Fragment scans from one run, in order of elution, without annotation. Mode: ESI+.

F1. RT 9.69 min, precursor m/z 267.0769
83.077 122
109.075 108
123.112 89
198.977 52
200.081 75
223.103 141
227.256 80
267.075 999

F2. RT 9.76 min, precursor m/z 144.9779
103.955 44
121.961 999
123.959 125
131.957 240
144.979 114

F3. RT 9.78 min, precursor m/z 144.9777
121.961 999
123.959 160
131.957 66
144.979 142

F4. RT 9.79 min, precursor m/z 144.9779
121.960 999
123.961 123
131.958 142
144.979 165

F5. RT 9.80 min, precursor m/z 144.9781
121.962 999
123.959 170
131.956 79
144.978 159

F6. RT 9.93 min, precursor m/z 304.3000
91.055 166
170.023 72
212.236 120
302.304 345
304.302 999

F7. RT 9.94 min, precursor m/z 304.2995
91.048 350
138.904 98
178.068 77
212.232 203
233.085 95
302.304 438
304.295 999

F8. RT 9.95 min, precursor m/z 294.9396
82.938 67
90.948 135
90.968 999
121.094 89
125.127 77
128.103 70
156.061 98
158.936 162
158.962 607
160.959 77
179.083 52
220.157 80
226.950 319
226.972 165
227.981 70
233.130 150
240.143 89
249.123 49
254.297 67
280.121 61
293.217 64

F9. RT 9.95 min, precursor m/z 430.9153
90.968 343
98.913 54
158.962 536
161.019 46
168.216 46
180.999 51
194.995 134
226.950 999
238.020 51
242.846 43
268.139 54
295.056 48
299.012 46
319.110 62
389.196 59
428.285 48
429.117 48
429.214 102
429.265 70

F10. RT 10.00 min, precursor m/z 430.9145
90.969 454
158.961 293
166.995 40
226.915 40
226.950 999
227.956 48
412.158 48

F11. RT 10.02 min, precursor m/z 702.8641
80.939 99
81.074 109
90.970 743
158.960 327
162.988 99
183.111 114
226.950 999
243.086 114
289.902 128
294.940 322
298.963 133
338.964 114
355.158 142
362.927 658
389.907 142
406.904 99
430.835 137
430.918 284
460.204 227
480.261 161
610.837 133
659.777 161

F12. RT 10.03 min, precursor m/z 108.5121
78.990 331
81.931 75
86.997 656
87.051 116
88.004 75
90.980 209
96.003 970
97.003 999
98.001 151
105.009 122
106.009 877

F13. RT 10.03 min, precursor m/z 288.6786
91.050 145
110.065 999
110.098 116
116.065 788
161.108 153
169.911 153
182.880 124
215.868 149
217.886 186
221.078 132
221.890 132
223.154 355
224.158 111
236.886 124
237.875 140
241.908 120
244.016 116
251.152 140
263.892 223
266.875 107
266.911 128
286.887 268

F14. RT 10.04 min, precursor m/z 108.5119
77.991 101
78.991 44
85.999 169
86.998 999
87.997 104
95.004 85
96.003 934
97.003 534
98.006 88
99.943 44
104.010 98
105.009 172
106.010 252
107.012 41

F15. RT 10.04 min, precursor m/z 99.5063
86.997 136
87.997 264
88.997 43
96.002 102
97.004 999
98.002 194

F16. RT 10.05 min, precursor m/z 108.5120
86.001 119
86.997 750
95.006 140
96.003 999
97.004 88
98.007 96
105.009 88
106.009 124

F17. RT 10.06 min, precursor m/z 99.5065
78.991 48
86.997 428
87.997 225
96.004 396
97.003 999
98.001 219

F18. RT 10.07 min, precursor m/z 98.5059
86.001 47
86.997 911
87.998 101
90.941 50
95.005 77
96.003 999
97.004 193

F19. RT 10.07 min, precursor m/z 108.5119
77.990 48
86.000 60
86.997 999
88.001 61
95.005 129
96.003 963
97.005 46
105.011 108

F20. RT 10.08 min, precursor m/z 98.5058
77.991 68
85.999 53
86.998 799
87.998 44
90.942 43
96.003 999
97.004 105

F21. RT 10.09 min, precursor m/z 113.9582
90.941 999
99.002 57
100.937 133
108.953 250
113.958 672

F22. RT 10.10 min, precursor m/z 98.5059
85.999 75
86.997 893
95.005 49
96.003 999
97.002 105

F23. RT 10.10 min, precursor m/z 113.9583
90.941 999
100.938 104
108.952 258
113.958 771

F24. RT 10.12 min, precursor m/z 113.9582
90.941 999
99.000 56
100.937 247
108.952 253
113.958 840

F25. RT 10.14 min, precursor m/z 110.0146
77.992 80
86.000 60
86.997 999
95.006 57
96.003 877
97.003 42
99.007 123
105.009 70

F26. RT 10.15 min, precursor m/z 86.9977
76.994 451
86.997 999

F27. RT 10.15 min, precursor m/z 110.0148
77.992 47
86.000 55
86.998 999
95.006 51
96.003 853
99.008 92
105.009 101

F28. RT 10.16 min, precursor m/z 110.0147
77.991 65
86.000 50
86.997 999
96.003 780
99.007 69
105.009 117

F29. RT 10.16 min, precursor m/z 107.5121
78.990 70
83.029 57
86.000 999
86.914 108
86.997 396
87.073 78
88.947 57
89.932 70
90.942 51
95.006 937
96.004 374
98.010 100
98.943 40
99.946 59
104.013 110

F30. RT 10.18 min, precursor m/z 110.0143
77.991 53
85.999 60
86.997 999
95.006 49
96.003 758
97.004 49
99.006 76
105.008 118

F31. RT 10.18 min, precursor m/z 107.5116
75.930 49
77.989 57
86.000 999
86.997 270
88.924 147
89.900 41
89.934 84
90.894 60
90.939 60
93.015 65
95.005 419
96.001 689
97.939 68
105.007 174
105.937 44

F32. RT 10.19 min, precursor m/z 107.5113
86.000 999
86.996 478
88.919 95
90.940 41
93.008 56
95.005 965
96.003 310
96.102 41
106.009 90

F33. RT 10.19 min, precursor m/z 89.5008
77.989 47
86.000 102
86.997 999

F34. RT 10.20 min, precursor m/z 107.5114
76.994 232
81.988 96
84.998 100
85.998 356
86.120 100
86.997 244
88.926 168
93.013 216
95.005 999
96.003 76
99.931 104
100.944 88

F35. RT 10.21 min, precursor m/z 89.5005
77.990 49
85.999 106
86.997 999

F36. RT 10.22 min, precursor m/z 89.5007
77.993 64
86.000 119
86.997 999

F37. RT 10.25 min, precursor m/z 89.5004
85.999 209
86.997 999

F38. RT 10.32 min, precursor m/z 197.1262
83.067 63
98.026 63
99.943 75
100.072 54
101.073 71
117.930 181
120.074 94
124.100 127
125.953 59
128.950 99
140.945 56
146.956 80
154.072 115
155.073 63
167.949 59
168.923 56
169.134 103
174.977 92
179.134 54
180.093 61
190.992 61
197.125 999

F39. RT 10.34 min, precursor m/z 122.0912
80.050 135
90.949 64
105.063 999
106.075 81
119.019 86
122.088 199

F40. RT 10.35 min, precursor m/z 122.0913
79.049 87
90.941 58
97.024 74
99.941 77
105.064 999
106.066 199
113.961 61
117.958 85

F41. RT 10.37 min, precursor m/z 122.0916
80.938 58
88.016 68
99.944 63
103.046 86
105.028 86
105.062 999
112.964 66
113.959 141
122.094 146

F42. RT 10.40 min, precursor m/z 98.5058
81.061 99
85.997 111
86.997 769
87.120 115
90.940 103
95.003 131
95.017 139
95.930 79
95.980 67
96.004 999
96.116 67

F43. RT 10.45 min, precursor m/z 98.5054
86.877 112
86.995 999
87.040 52
90.940 108
95.004 248
96.003 360

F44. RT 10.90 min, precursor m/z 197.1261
85.059 21
98.053 52
99.110 30
101.073 23
110.056 23
113.061 31
122.092 20
124.108 24
126.952 27
152.107 42
153.061 19
154.072 43
154.945 26
157.093 15
158.002 22
169.134 134
187.018 24
197.127 999

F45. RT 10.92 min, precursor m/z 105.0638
79.048 134
103.046 47
105.065 999

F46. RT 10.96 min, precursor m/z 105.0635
95.040 109
103.045 139
105.064 999

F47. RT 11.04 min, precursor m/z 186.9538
88.918 101
90.941 109
105.928 410
113.019 137
118.937 273
125.959 113
128.949 187
135.939 125
136.946 234
144.056 183
146.955 347
148.972 101
153.955 164
154.058 105
159.969 195
163.003 101
163.935 546
164.991 109
168.104 125
172.922 101
181.949 999
184.087 129

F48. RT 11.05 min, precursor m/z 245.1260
119.012 94
120.071 109
124.072 99
127.055 119
145.030 193
154.076 178
168.978 89
169.095 74
185.042 104
189.009 124
201.894 79
222.887 54
245.127 999

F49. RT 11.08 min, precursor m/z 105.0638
79.036 54
82.507 92
105.062 999

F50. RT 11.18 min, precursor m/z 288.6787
86.087 347
93.036 120
110.066 751
116.065 999
117.064 91
138.057 64
139.068 80
158.055 102
161.105 96
165.117 91
178.129 104
179.133 64
191.004 64
217.149 64
223.153 347
228.169 69
229.083 75
237.880 64
242.861 72
251.150 764
260.000 99
275.964 77

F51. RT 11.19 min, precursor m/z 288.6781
86.073 72
86.089 399
110.065 778
116.066 999
138.060 69
139.066 80
141.090 72
155.092 75
161.106 158
173.034 112
178.135 100
179.135 60
187.027 100
193.131 60
206.127 63
211.124 66
223.160 405
224.158 155
251.117 86
251.151 399
251.182 63
271.096 80

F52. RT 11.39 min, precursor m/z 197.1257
85.036 35
98.054 85
124.032 37
124.109 193
125.073 53
137.015 40
140.947 47
148.969 30
154.065 68
158.968 42
169.130 125
174.975 27
176.010 50
197.126 999

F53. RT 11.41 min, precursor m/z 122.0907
79.046 131
83.053 70
90.948 76
95.042 46
105.064 999
110.030 70
113.951 68
118.010 79
122.091 290

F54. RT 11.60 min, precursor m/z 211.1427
84.041 14
86.089 139
87.093 17
98.053 41
102.119 23
114.080 23
124.107 16
126.052 20
129.930 26
131.926 25
151.082 36
153.884 23
154.071 48
155.144 22
167.104 16
168.940 14
183.146 56
188.990 25
193.133 27
209.129 18
211.141 999

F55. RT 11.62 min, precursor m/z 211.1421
86.088 127
87.091 60
98.054 247
99.058 68
100.071 70
110.054 57
137.099 73
138.083 60
153.990 42
154.069 36
155.075 86
183.137 65
185.161 81
192.099 34
211.141 999

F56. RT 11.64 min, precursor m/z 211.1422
86.090 164
88.094 30
90.893 35
97.057 45
98.054 108
114.082 68
120.087 33
126.021 54
131.932 75
138.120 45
152.109 40
154.057 33
154.073 45
155.152 59
167.074 54
180.946 45
183.146 52
211.140 999

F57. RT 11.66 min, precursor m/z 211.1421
86.089 362
95.075 70
98.055 118
114.084 35
127.080 46
149.936 55
153.108 37
154.075 44
183.146 50
184.161 55
211.143 999

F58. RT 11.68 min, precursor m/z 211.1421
82.935 62
86.089 277
98.052 139
99.042 65
126.092 85
138.125 45
139.132 65
153.062 62
154.070 59
155.074 82
182.139 68
183.148 40
184.154 79
194.079 74
201.975 76
211.141 999

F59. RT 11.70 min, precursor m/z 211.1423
86.090 159
98.055 42
114.088 42
137.090 60
138.123 56
149.125 50
154.073 105
168.138 50
183.146 32
185.153 50
211.140 999

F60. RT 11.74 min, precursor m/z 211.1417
83.041 41
86.090 84
87.088 46
94.020 50
98.055 87
125.067 52
138.124 105
167.032 52
172.947 52
183.146 71
184.139 39
211.142 999

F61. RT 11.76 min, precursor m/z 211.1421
79.047 83
82.058 57
86.071 43
86.089 119
98.055 128
147.073 64
154.068 150
166.116 31
183.148 100
184.133 47
193.092 47
211.142 999

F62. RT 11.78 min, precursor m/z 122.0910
79.043 87
105.064 999
106.065 52
122.091 249

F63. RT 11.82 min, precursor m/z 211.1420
86.088 217
87.091 26
98.055 93
114.087 125
115.087 50
119.992 25
138.123 28
154.069 82
164.118 32
183.149 25
185.157 28
194.118 64
211.141 999

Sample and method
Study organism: Homo sapiens
Mass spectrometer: maXis
Preparation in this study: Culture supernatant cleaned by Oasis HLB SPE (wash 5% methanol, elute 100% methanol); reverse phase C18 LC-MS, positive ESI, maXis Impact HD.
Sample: setting: aerobic; extract: SPE, 100% methanol elution; material: culture supernatant; strain: Pseudomonas sp. HPB0071; method: C18 reverse phase, positive ESI, maXis Impact HD; medium: tryptic soy broth
Project: HMP cultures full set
